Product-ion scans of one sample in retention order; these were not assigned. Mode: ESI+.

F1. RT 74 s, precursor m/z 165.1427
| MZ | rel_int [%] |
| :--- | :--- |
| 79.049 | 4 |
| 82.065 | 8 |
| 83.073 | 32 |
| 97.088 | 8 |
| 109.108 | 5 |
| 121.099 | 15 |
| 124.087 | 11 |
| 138.130 | 100 |
| 139.129 | 29 |
| 165.143 | 11 |

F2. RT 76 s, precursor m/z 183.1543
| MZ | rel_int [%] |
| :--- | :--- |
| 72.080 | 38 |
| 85.063 | 4 |
| 137.131 | 5 |
| 156.140 | 100 |
| 157.143 | 10 |
| 159.971 | 1 |
| 165.132 | 1 |
| 183.151 | 46 |

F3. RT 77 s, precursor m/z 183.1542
| MZ | rel_int [%] |
| :--- | :--- |
| 72.080 | 41 |
| 73.084 | 3 |
| 85.066 | 3 |
| 137.133 | 5 |
| 156.140 | 100 |
| 157.143 | 8 |
| 183.151 | 43 |

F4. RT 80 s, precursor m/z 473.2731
| MZ | rel_int [%] |
| :--- | :--- |
| 119.087 | 100 |
| 123.081 | 9 |
| 135.086 | 19 |
| 171.067 | 9 |
| 281.139 | 16 |
| 295.171 | 18 |
| 313.178 | 21 |
| 396.230 | 10 |
| 441.209 | 14 |
| 459.218 | 28 |

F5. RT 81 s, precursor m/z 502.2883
| MZ | rel_int [%] |
| :--- | :--- |
| 88.075 | 100 |
| 119.086 | 58 |
| 120.087 | 4 |
| 129.058 | 4 |
| 135.081 | 8 |
| 147.068 | 4 |
| 281.141 | 8 |
| 313.186 | 4 |
| 415.214 | 49 |
| 416.216 | 10 |

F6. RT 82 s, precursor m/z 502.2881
| MZ | rel_int [%] |
| :--- | :--- |
| 88.075 | 100 |
| 89.082 | 4 |
| 119.086 | 66 |
| 120.090 | 5 |
| 135.081 | 13 |
| 281.141 | 15 |
| 313.183 | 6 |
| 314.185 | 8 |
| 415.212 | 84 |
| 416.215 | 19 |

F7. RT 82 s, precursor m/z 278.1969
| MZ | rel_int [%] |
| :--- | :--- |
| 91.054 | 21 |
| 105.070 | 34 |
| 117.072 | 30 |
| 149.025 | 6 |
| 155.086 | 14 |
| 165.079 | 6 |
| 179.087 | 8 |
| 191.088 | 19 |
| 233.134 | 100 |
| 234.139 | 21 |

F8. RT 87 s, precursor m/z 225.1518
| MZ | rel_int [%] |
| :--- | :--- |
| 88.978 | 9 |
| 105.031 | 7 |
| 111.041 | 7 |
| 142.960 | 9 |
| 149.100 | 9 |
| 179.084 | 9 |
| 198.146 | 11 |
| 206.099 | 8 |
| 209.147 | 9 |
| 225.149 | 100 |

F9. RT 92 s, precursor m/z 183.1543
| MZ | rel_int [%] |
| :--- | :--- |
| 72.081 | 30 |
| 73.082 | 1 |
| 85.066 | 2 |
| 141.959 | 1 |
| 156.141 | 100 |
| 157.143 | 6 |
| 183.152 | 42 |

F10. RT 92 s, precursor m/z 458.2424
| MZ | rel_int [%] |
| :--- | :--- |
| 119.087 | 100 |
| 120.090 | 9 |
| 135.083 | 9 |
| 307.138 | 7 |
| 415.212 | 8 |
| 416.221 | 2 |
| 440.210 | 20 |
| 441.210 | 80 |
| 442.212 | 25 |
| 443.218 | 2 |

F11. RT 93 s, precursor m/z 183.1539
| MZ | rel_int [%] |
| :--- | :--- |
| 72.081 | 31 |
| 73.085 | 1 |
| 85.064 | 3 |
| 97.973 | 1 |
| 105.033 | 1 |
| 156.140 | 100 |
| 156.175 | 1 |
| 157.143 | 6 |
| 183.151 | 38 |

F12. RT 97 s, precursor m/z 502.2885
| MZ | rel_int [%] |
| :--- | :--- |
| 88.076 | 100 |
| 89.078 | 5 |
| 119.086 | 63 |
| 120.086 | 4 |
| 135.082 | 19 |
| 281.140 | 12 |
| 313.182 | 5 |
| 415.213 | 78 |
| 416.219 | 15 |
| 485.223 | 3 |

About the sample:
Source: Euphorbia amygdaloides
Acquired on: Maxis II q-TOF
Study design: Untargeted LC-MS/MS profiling of various Euphorbia species and plant parts (stems, trunks, pools) with QC and solvent blank runs. The design compares species, with no intervention.
Preparation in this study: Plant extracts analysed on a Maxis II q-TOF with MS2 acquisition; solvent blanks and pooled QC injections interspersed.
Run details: material: stem
Study: Various plant parts
MassIVE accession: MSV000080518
